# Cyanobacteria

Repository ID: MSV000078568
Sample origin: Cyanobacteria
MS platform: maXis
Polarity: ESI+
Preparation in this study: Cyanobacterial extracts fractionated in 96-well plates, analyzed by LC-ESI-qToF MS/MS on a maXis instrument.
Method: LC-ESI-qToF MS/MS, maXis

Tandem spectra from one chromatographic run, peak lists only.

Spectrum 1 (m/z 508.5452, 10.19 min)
  116.051,0.76
  162.999,0.72
  183.026,0.68
  188.104,0.75
  198.134,0.65
  228.964,0.76
  239.083,0.72
  250.985,0.65
  253.149,0.67
  263.128,0.79
  338.247,0.67
  442.294,0.68
  492.432,1.00
  493.548,0.67

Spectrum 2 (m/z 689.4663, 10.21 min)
  129.991,0.57
  181.112,0.66
  201.173,0.68
  207.149,0.67
  226.949,1.00
  265.966,0.84
  284.289,0.68
  345.010,0.58
  355.217,0.74
  534.539,0.61
  671.530,0.75
  686.451,0.72
  687.403,0.96
  687.465,0.66

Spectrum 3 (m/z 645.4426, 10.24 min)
  127.154,0.51
  129.983,0.50
  226.953,0.66
  238.909,0.49
  263.238,0.49
  265.976,0.53
  286.036,0.56
  294.938,0.50
  334.220,0.50
  474.289,0.53
  498.899,0.68
  643.322,0.53
  643.376,0.75
  643.429,1.00

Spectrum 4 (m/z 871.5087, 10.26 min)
  205.169,0.13
  226.954,0.19
  243.939,0.17
  427.280,0.14
  436.955,0.11
  441.297,0.11
  446.186,0.12
  465.216,0.15
  533.250,0.31
  534.256,0.16
  592.264,0.71
  593.275,1.00
  594.276,0.39
  658.320,0.11

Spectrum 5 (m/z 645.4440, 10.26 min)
  125.021,0.56
  177.126,0.36
  226.956,0.77
  263.170,0.49
  285.229,0.36
  313.271,0.36
  447.376,0.35
  461.241,0.35
  472.118,0.49
  599.653,0.43
  642.406,0.40
  643.287,1.00
  643.440,0.44
  643.507,0.49

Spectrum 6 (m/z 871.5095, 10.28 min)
  226.954,0.42
  245.151,0.15
  338.149,0.15
  362.927,0.25
  463.394,0.16
  480.545,0.17
  481.570,0.16
  521.228,0.19
  533.254,0.50
  535.243,0.21
  592.268,0.77
  593.276,1.00
  594.282,0.54
  869.577,0.18

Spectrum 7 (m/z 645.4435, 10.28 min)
  112.076,0.20
  158.960,0.18
  198.157,0.19
  226.951,0.22
  241.910,0.23
  280.267,0.18
  347.264,0.20
  371.896,0.19
  380.253,0.18
  393.301,0.18
  400.352,0.19
  612.421,0.18
  642.437,0.21
  643.289,1.00

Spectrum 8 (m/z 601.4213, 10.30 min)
  155.089,0.48
  158.972,0.61
  184.061,0.47
  226.953,0.58
  301.236,0.42
  362.928,0.55
  531.407,0.47
  584.372,0.56
  598.413,0.63
  599.360,0.53
  599.390,1.00
  599.428,0.61
  599.480,0.51
  599.901,0.58

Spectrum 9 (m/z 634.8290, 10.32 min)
  158.964,0.19
  226.954,0.17
  362.926,0.14
  404.194,0.25
  406.193,0.11
  430.915,0.13
  461.231,0.12
  533.253,0.11
  561.284,1.00
  562.290,0.36
  563.298,0.42
  564.304,0.13
  607.295,0.12
  608.291,0.10

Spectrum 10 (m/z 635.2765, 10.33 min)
  226.951,0.11
  362.925,0.11
  430.911,0.12
  460.224,0.09
  461.233,0.16
  462.237,0.09
  533.254,0.10
  534.259,0.08
  535.266,0.09
  561.286,1.00
  562.289,0.50
  563.297,0.56
  564.301,0.18
  607.293,0.12

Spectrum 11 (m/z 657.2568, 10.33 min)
  158.973,0.66
  177.062,0.65
  181.902,0.58
  211.116,0.58
  226.949,1.00
  337.128,0.61
  469.288,0.62
  479.301,0.63
  517.899,0.55
  539.236,0.79
  582.693,0.71
  586.290,0.56
  655.363,0.90
  655.487,0.68

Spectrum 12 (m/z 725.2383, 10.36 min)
  199.079,0.08
  203.128,0.09
  226.954,0.15
  280.041,0.09
  303.283,0.09
  439.320,0.09
  490.358,0.10
  657.303,1.00
  658.304,0.71
  659.311,0.15
  679.280,0.22
  722.508,0.12
  722.625,0.12
  723.475,0.14

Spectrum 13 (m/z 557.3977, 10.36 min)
  173.150,0.66
  182.964,0.59
  183.117,0.64
  253.139,0.57
  271.232,0.57
  329.168,0.68
  371.236,0.76
  404.930,0.58
  523.356,0.64
  554.362,0.63
  554.383,0.67
  554.398,0.79
  554.871,0.59
  555.386,1.00

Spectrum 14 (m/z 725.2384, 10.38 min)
  264.101,0.14
  375.222,0.13
  451.311,0.13
  502.379,0.12
  528.251,0.13
  570.406,0.13
  585.283,0.16
  657.305,1.00
  658.305,0.38
  659.310,0.27
  660.113,0.14
  679.285,0.21
  680.285,0.20
  723.494,0.15

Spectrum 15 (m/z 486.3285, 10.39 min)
  129.987,0.60
  139.073,0.53
  150.124,0.53
  156.960,0.55
  190.994,0.64
  229.139,0.53
  243.279,0.53
  293.183,0.52
  319.138,0.61
  335.166,0.55
  386.254,0.65
  483.262,1.00
  484.315,0.57
  484.381,0.92

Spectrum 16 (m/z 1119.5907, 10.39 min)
  226.950,0.20
  362.929,0.18
  485.362,0.18
  486.369,0.11
  489.377,0.09
  635.322,0.12
  636.323,0.14
  657.304,1.00
  658.303,0.45
  659.303,0.14
  660.307,0.16
  917.753,0.10
  921.729,0.10
  1117.524,0.10

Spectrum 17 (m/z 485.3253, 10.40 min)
  130.994,0.48
  151.110,0.42
  158.076,0.42
  158.965,0.46
  249.135,0.46
  283.179,0.44
  319.142,0.52
  351.200,0.44
  352.820,0.45
  419.209,0.48
  482.263,0.52
  482.559,0.95
  483.358,1.00
  483.555,0.54

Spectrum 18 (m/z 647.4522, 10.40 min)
  128.069,0.61
  207.099,0.09
  240.115,0.09
  287.122,1.00
  422.299,0.10
  442.862,0.11
  467.317,0.18
  604.528,0.09
  611.414,0.09
  611.913,0.11
  612.419,0.09
  640.900,0.09
  643.483,0.09
  645.489,0.26

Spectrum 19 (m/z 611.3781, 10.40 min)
  135.108,0.47
  150.128,0.44
  169.090,0.46
  200.949,0.64
  216.134,0.45
  270.982,0.47
  285.255,0.47
  302.173,0.44
  362.933,0.59
  418.261,0.52
  462.353,0.46
  609.307,0.54
  609.366,1.00
  609.440,0.50

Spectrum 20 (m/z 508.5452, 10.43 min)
  110.069,0.44
  116.057,0.44
  139.075,0.57
  302.988,0.49
  307.947,0.50
  327.038,0.42
  374.154,0.48
  433.740,0.45
  440.249,0.48
  463.379,1.00
  464.377,0.47
  467.345,0.47
  471.105,0.62
  505.423,0.50

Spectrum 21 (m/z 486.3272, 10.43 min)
  177.109,0.58
  208.056,0.49
  218.192,0.54
  257.136,0.57
  276.128,0.52
  304.187,0.48
  319.135,0.53
  331.235,0.49
  357.153,0.49
  419.922,0.52
  454.281,0.47
  483.302,0.54
  483.341,1.00
  484.333,0.72

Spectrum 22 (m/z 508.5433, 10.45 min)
  97.100,0.66
  123.095,0.54
  139.097,0.49
  178.168,0.52
  243.950,0.48
  254.277,0.52
  339.063,0.45
  437.175,0.49
  441.220,0.77
  463.383,0.65
  467.351,0.60
  471.095,0.44
  491.456,0.46
  506.414,1.00

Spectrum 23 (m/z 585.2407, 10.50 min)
  128.955,0.40
  158.963,0.38
  167.086,0.35
  170.080,0.37
  219.093,0.36
  233.001,0.35
  286.221,0.38
  456.142,0.36
  582.360,0.42
  582.407,1.00
  582.900,0.34
  583.322,0.78
  583.371,0.70
  583.422,0.66

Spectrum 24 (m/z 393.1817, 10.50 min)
  125.056,0.87
  135.005,0.94
  149.021,0.88
  155.069,0.79
  158.962,0.85
  167.032,0.85
  201.074,0.81
  216.893,0.79
  217.119,0.87
  310.992,0.79
  323.197,0.94
  357.229,0.92
  391.247,0.83
  391.273,1.00

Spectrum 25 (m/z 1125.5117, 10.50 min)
  561.288,0.03
  562.294,0.17
  563.300,1.00
  564.303,0.36
  565.309,0.07
  585.282,0.03

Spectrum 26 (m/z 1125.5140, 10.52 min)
  226.953,0.05
  562.294,0.22
  563.300,1.00
  563.439,0.02
  564.304,0.43
  565.304,0.13
  566.312,0.04
  585.285,0.03
  657.314,0.02

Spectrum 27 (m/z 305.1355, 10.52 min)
  139.990,0.81
  198.950,0.56
  199.177,0.67
  233.116,0.56
  237.125,1.00
  262.203,0.60
  303.131,0.59
  303.186,0.57

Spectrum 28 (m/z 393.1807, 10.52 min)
  149.020,1.00
  238.905,0.48
  280.164,0.60
  282.878,0.58
  308.898,0.63
  337.136,0.60
  351.167,0.53
  354.246,0.49
  390.347,0.48
  391.247,0.49
  391.327,0.70

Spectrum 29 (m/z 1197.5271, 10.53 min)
  226.955,0.07
  362.924,0.05
  561.284,0.13
  562.292,0.14
  563.301,1.00
  564.304,0.41
  565.303,0.13
  566.893,0.06
  585.272,0.12
  634.871,0.07
  635.320,0.73
  636.326,0.31
  637.315,0.15
  658.313,0.06

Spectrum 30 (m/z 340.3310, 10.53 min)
  130.125,0.94
  134.877,0.76
  195.138,1.00
  263.115,0.90
  270.976,0.71
  271.130,0.98
  300.290,0.94
  301.129,0.98
  321.211,0.73
  323.164,0.73
  326.179,0.80
  338.141,0.86

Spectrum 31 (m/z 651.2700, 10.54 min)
  225.130,0.18
  226.948,0.33
  242.920,0.32
  311.207,0.21
  430.912,0.17
  463.214,0.29
  477.226,0.23
  550.249,0.22
  561.284,0.24
  569.405,0.17
  578.288,1.00
  579.290,0.57
  585.281,0.74
  586.277,0.29

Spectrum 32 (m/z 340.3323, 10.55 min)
  134.096,0.57
  200.979,0.44
  213.148,0.68
  235.123,0.61
  236.103,0.61
  240.236,0.56
  270.987,1.00
  309.196,0.51
  326.171,0.38
  326.299,0.47
  327.203,0.47
  338.338,0.59

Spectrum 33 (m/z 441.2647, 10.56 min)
  156.144,0.31
  167.014,0.34
  204.076,0.41
  239.142,0.30
  315.155,0.68
  328.321,0.31
  335.159,0.30
  337.290,0.34
  362.764,0.31
  370.999,0.34
  371.160,0.67
  438.236,1.00
  439.235,0.50
  439.359,0.30

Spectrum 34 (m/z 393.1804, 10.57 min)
  121.029,0.63
  128.953,0.95
  149.020,0.66
  172.118,0.63
  226.956,0.68
  257.077,0.66
  263.878,0.73
  318.813,0.97
  324.182,0.71
  325.067,0.71
  352.159,0.95
  357.238,1.00
  391.191,0.75
  391.323,0.73

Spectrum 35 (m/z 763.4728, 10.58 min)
  217.198,0.62
  226.953,0.97
  325.211,0.60
  340.190,0.75
  363.086,0.53
  406.255,0.55
  438.265,1.00
  448.328,0.58
  522.588,0.77
  526.867,0.65
  544.912,0.54
  663.399,0.56
  760.847,0.84
  761.560,0.85

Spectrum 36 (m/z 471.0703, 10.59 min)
  116.053,0.25
  129.985,0.20
  172.115,1.00
  200.951,0.18
  265.956,0.41
  286.033,0.26
  337.140,0.16
  377.221,0.17
  425.463,0.16
  431.314,0.16
  468.308,0.21
  468.553,0.16
  469.251,0.21
  469.384,0.25

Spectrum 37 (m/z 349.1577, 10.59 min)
  108.845,0.83
  142.133,0.71
  150.132,0.94
  172.058,1.00
  180.978,0.79
  186.151,0.90
  266.990,0.81
  278.187,0.75
  300.940,1.00
  306.097,0.69
  343.788,0.75
  347.127,1.00
  347.164,0.71
  347.254,0.87

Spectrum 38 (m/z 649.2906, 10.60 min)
  158.964,0.26
  226.952,0.37
  370.149,0.25
  430.923,0.53
  447.895,0.26
  547.284,0.25
  562.306,0.28
  575.302,1.00
  576.305,0.33
  620.292,0.43
  621.296,0.26
  645.490,0.30
  647.410,0.49
  647.423,0.38

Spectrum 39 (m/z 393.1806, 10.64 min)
  149.022,0.51
  175.038,0.82
  176.988,0.75
  188.028,1.00
  188.129,0.78
  204.162,0.71
  226.961,0.76
  257.965,0.75
  259.132,0.76
  361.783,0.82
  390.202,0.78
  391.142,0.65

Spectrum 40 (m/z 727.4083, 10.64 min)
  91.053,0.60
  165.163,0.67
  226.953,1.00
  253.888,0.76
  325.064,0.59
  417.713,0.63
  430.913,0.87
  441.294,0.62
  524.834,0.92
  592.806,0.74
  602.770,0.71
  719.848,0.64
  724.459,0.61
  725.411,0.59

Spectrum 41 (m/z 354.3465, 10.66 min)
  120.083,0.51
  122.097,0.46
  158.965,0.40
  161.044,0.43
  186.183,0.41
  197.122,0.33
  200.117,0.33
  218.173,0.32
  284.294,1.00
  285.301,0.68
  286.326,0.32
  312.331,0.42
  317.277,0.34
  352.226,0.63

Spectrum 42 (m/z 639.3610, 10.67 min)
  158.963,0.43
  208.175,0.43
  216.981,0.40
  232.992,0.43
  233.089,0.43
  256.243,0.55
  283.263,1.00
  285.243,0.43
  432.910,0.39
  569.313,0.84
  602.937,0.41
  606.405,0.40
  636.520,0.43
  637.327,0.51

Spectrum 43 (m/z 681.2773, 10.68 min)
  370.159,0.22
  442.304,0.29
  465.225,0.46
  466.226,0.29
  480.255,0.33
  503.241,0.43
  549.284,0.50
  550.295,0.33
  575.267,0.35
  593.277,1.00
  594.282,0.74
  608.296,0.33
  678.485,0.30
  679.465,0.25

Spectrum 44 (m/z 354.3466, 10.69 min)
  116.103,0.18
  127.069,0.19
  150.098,0.19
  151.094,0.18
  172.175,0.21
  220.938,0.20
  226.952,0.17
  238.140,0.18
  281.065,0.23
  284.295,1.00
  311.123,0.18
  318.160,0.18
  349.935,0.21
  352.228,0.35

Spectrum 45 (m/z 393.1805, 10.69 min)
  148.084,0.61
  149.023,0.52
  158.967,0.54
  170.995,0.49
  177.052,0.53
  206.994,0.57
  226.954,0.56
  306.909,0.57
  309.098,0.52
  313.162,0.59
  334.231,0.52
  390.328,0.51
  391.111,0.64
  391.194,1.00

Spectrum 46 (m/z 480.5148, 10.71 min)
  177.118,0.04
  200.077,0.03
  227.197,0.03
  245.067,0.04
  339.152,0.03
  370.026,0.03
  392.347,0.03
  399.655,0.03
  441.295,1.00
  442.299,0.21
  463.801,0.03
  477.309,0.05
  478.226,0.04
  478.386,0.04

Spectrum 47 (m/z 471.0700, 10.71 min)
  116.053,0.50
  117.058,0.23
  172.115,0.50
  172.149,0.23
  184.890,0.23
  202.932,0.22
  244.136,0.20
  265.960,0.36
  269.097,0.22
  339.225,0.21
  427.361,0.33
  467.549,0.23
  469.289,0.77
  469.370,1.00

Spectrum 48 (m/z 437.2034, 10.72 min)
  132.987,0.52
  185.898,0.57
  242.978,0.48
  252.875,0.68
  253.871,0.49
  315.157,0.51
  317.216,0.49
  320.866,0.77
  371.169,1.00
  421.662,0.58
  434.353,0.79
  435.144,0.52
  435.279,0.78
  435.353,0.56

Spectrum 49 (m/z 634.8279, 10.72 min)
  158.963,0.15
  226.071,0.81
  226.953,0.16
  227.076,0.17
  272.076,1.00
  272.203,0.12
  362.925,0.22
  430.912,0.48
  439.354,0.13
  452.263,0.77
  453.267,0.21
  454.275,0.12
  598.398,0.11
  632.453,0.50

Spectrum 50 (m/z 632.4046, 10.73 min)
  158.963,0.12
  226.072,0.33
  226.951,0.38
  251.168,0.13
  272.077,0.72
  273.077,0.22
  362.924,0.54
  430.913,0.30
  452.260,1.00
  453.269,0.49
  498.901,0.20
  503.400,0.12
  629.381,0.12
  630.466,0.16

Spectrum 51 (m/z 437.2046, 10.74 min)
  129.985,0.65
  149.024,0.70
  163.131,0.61
  179.114,0.80
  206.996,0.58
  226.960,0.69
  232.976,0.59
  243.946,0.64
  302.982,0.57
  320.850,0.57
  357.293,0.78
  371.162,1.00
  402.758,0.72
  434.350,0.72

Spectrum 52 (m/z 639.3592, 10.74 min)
  116.059,0.24
  158.964,0.54
  220.069,0.23
  243.133,0.26
  278.060,0.28
  283.266,1.00
  341.239,0.25
  362.918,0.48
  403.214,0.25
  464.387,0.26
  562.295,0.25
  635.462,0.32
  636.318,0.32
  636.440,0.25

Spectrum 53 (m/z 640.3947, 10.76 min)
  121.070,0.36
  134.097,0.33
  232.982,0.33
  279.064,0.40
  283.258,1.00
  298.239,0.34
  324.188,0.40
  332.193,0.34
  398.152,0.32
  430.912,0.37
  606.388,0.34
  625.571,0.34
  633.003,0.44
  638.404,0.39

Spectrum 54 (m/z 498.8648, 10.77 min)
  158.966,0.14
  175.016,0.17
  184.885,0.09
  226.951,1.00
  226.990,0.09
  362.926,0.14
  369.229,0.09
  455.322,0.09
  458.341,0.09
  463.273,0.09
  495.562,0.12
  496.826,0.10
  497.244,0.12
  497.318,0.08

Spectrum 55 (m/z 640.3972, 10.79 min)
  218.913,0.23
  268.164,0.28
  283.261,1.00
  415.345,0.23
  429.384,0.30
  442.289,0.27
  595.358,0.24
  597.257,0.27
  623.429,0.28
  637.400,0.31
  637.440,0.43
  637.532,0.25
  637.858,0.26
  637.959,0.24

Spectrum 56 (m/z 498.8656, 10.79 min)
  158.963,0.22
  175.011,0.15
  226.952,1.00
  271.314,0.11
  304.150,0.09
  329.353,0.10
  357.154,0.10
  362.927,0.13
  441.292,0.12
  455.312,0.15
  478.204,0.10
  496.267,0.12
  496.831,0.10
  497.268,0.12

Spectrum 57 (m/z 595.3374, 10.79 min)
  109.101,0.30
  142.064,0.35
  223.134,0.30
  252.883,0.37
  259.113,0.34
  307.218,0.32
  394.975,0.29
  442.307,0.32
  477.227,0.29
  491.328,0.79
  492.337,0.34
  593.364,0.33
  593.436,1.00
  593.543,0.31

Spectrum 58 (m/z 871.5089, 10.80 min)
  441.297,0.25
  442.301,0.09
  453.378,0.07
  455.314,0.20
  457.268,0.08
  457.362,0.18
  458.363,0.07
  460.219,0.05
  533.254,0.22
  534.253,0.08
  592.266,0.50
  593.274,1.00
  594.279,0.46
  595.279,0.15

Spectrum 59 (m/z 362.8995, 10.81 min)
  90.973,0.08
  102.089,0.08
  158.965,0.58
  189.047,0.09
  226.952,1.00
  239.160,0.08
  284.296,0.29
  284.349,0.11
  315.157,0.08
  317.223,0.09
  361.105,0.08
  361.148,0.09
  361.238,0.07
  361.317,0.10

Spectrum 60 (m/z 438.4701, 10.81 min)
  218.911,0.28
  240.137,0.29
  271.314,0.34
  284.288,0.24
  301.101,0.24
  315.151,0.40
  324.783,0.31
  366.399,0.30
  369.192,0.30
  371.165,1.00
  373.124,0.25
  386.806,0.35
  406.188,0.31
  435.168,0.24
